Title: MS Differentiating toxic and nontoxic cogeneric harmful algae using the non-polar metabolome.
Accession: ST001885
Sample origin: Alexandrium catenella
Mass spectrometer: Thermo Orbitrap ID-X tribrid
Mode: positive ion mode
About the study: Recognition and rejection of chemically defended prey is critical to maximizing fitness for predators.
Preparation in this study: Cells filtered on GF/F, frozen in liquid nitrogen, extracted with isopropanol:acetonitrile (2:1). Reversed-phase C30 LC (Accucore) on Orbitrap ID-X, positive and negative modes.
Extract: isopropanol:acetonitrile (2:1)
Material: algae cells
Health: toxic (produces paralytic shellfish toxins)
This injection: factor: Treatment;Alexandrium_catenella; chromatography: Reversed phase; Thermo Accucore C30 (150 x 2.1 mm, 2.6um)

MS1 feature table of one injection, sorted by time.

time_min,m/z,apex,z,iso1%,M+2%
2.07,615.404,1.1e6,1,50,-
2.07,670.453,8.3e5,1,32,-
2.07,522.436,4.4e5,-,-,-
2.08,600.468,4.2e6,1,30,6
2.08,391.263,1.2e6,1,36,-
2.08,385.343,6.4e5,1,31,-
2.08,457.314,4.9e5,-,-,-
2.08,592.361,4.5e5,1,27,22
2.09,820.557,1.1e6,1,57,-
2.09,520.355,9.7e5,1,24,-
2.09,562.402,5.2e5,1,47,-
2.09,682.452,3.8e5,-,-,-
2.10,408.332,3.6e6,1,24,-
2.10,285.290,3.1e6,1,22,-
2.10,472.363,2.1e6,1,27,-
2.10,641.188,1.8e6,1,41,17
2.10,436.363,1.0e6,1,27,-
2.10,746.520,6.7e5,1,59,-
2.10,702.479,6.4e5,1,42,-
2.10,478.410,5.2e5,1,30,-
2.10,663.170,5.1e5,1,37,-
2.10,413.287,4.8e5,-,-,-
2.10,532.384,4.8e5,-,-,-
2.10,671.272,4.1e5,-,-,-
2.11,701.246,2.0e6,1,44,14
2.11,626.426,2.0e6,1,34,-
2.11,496.421,9.1e5,1,24,-
2.11,752.494,7.3e5,1,49,-
2.11,920.588,5.8e5,-,-,-
2.11,540.447,4.5e5,1,21,-
2.12,452.395,1.4e6,1,30,-
2.12,616.442,1.1e6,1,30,-
2.12,473.345,7.4e5,1,23,-
2.12,600.411,6.1e5,1,31,-
2.12,834.572,4.6e5,-,-,-
2.12,1063.633,4.6e5,1,59,-
2.12,632.437,4.3e5,-,-,-
2.13,429.319,1.3e6,1,17,-
2.13,407.337,7.0e5,-,-,-
2.14,380.337,3.3e6,1,23,-
2.14,363.311,2.5e6,1,23,-
2.14,408.368,2.0e6,1,24,-
2.14,618.380,1.5e6,1,39,-
2.14,576.332,1.1e6,1,41,-
2.14,548.301,1.0e6,1,35,-
2.14,385.293,8.2e5,-,-,-
2.14,364.306,7.8e5,-,-,-
2.14,696.468,6.6e5,1,35,-
2.14,632.395,5.5e5,1,42,-
2.14,698.484,4.6e5,1,42,-
2.14,336.326,4.6e5,-,-,-
2.14,450.415,4.0e5,-,-,-
2.14,966.694,3.8e5,1,57,-
2.15,596.416,3.1e6,1,40,-
2.15,978.542,2.0e6,1,57,-
2.15,856.557,1.4e6,1,62,17
2.15,531.274,9.3e5,1,34,-
2.15,696.447,7.1e5,1,51,-
2.15,960.532,6.8e5,1,54,-
2.15,473.779,6.7e5,2,48,-
2.15,933.592,6.4e5,-,-,-
2.15,922.668,6.3e5,1,43,-
2.15,474.778,5.5e5,2,67,-
2.15,652.442,4.7e5,1,36,-
2.15,983.497,4.3e5,1,54,-
2.16,319.284,2.2e6,1,19,-
2.16,336.311,1.5e6,1,19,-
2.16,834.615,1.3e6,1,41,-
2.16,364.342,1.2e6,1,28,-
2.16,480.787,1.1e6,2,54,-
2.16,544.385,7.7e5,1,33,-
2.16,878.641,7.1e5,1,55,-
2.16,870.572,6.9e5,1,62,-
2.16,590.351,6.7e5,-,-,-
2.16,880.578,5.4e5,-,-,-
2.16,914.599,4.9e5,1,53,-
2.17,653.345,3.6e6,1,37,11
2.17,631.363,2.9e6,1,38,10
2.17,718.468,2.5e6,1,52,10
2.17,732.484,1.5e6,1,57,14
2.17,481.786,1.1e6,2,55,-
2.17,692.473,9.0e5,1,43,-
2.17,1283.701,6.8e5,1,64,35
2.17,538.810,5.9e5,2,64,-
2.17,312.363,5.4e5,-,-,-
2.17,1278.745,4.8e5,1,85,-
2.17,836.588,4.1e5,1,54,-
2.17,748.500,4.0e5,-,-,-
2.17,854.493,3.9e6,1,46,12
2.17,488.794,2.0e6,2,53,-
2.17,487.795,2.0e6,2,73,-
2.17,790.589,1.5e6,1,43,13
2.17,934.604,8.2e5,-,-,-
2.17,675.401,7.7e5,-,-,-
2.17,744.505,6.6e5,1,53,-
2.17,806.520,6.2e5,1,38,-
2.17,537.811,5.1e5,2,94,-
2.17,630.379,4.1e5,1,42,-
2.17,800.604,4.1e5,-,-,-
2.18,746.563,2.7e6,1,35,9
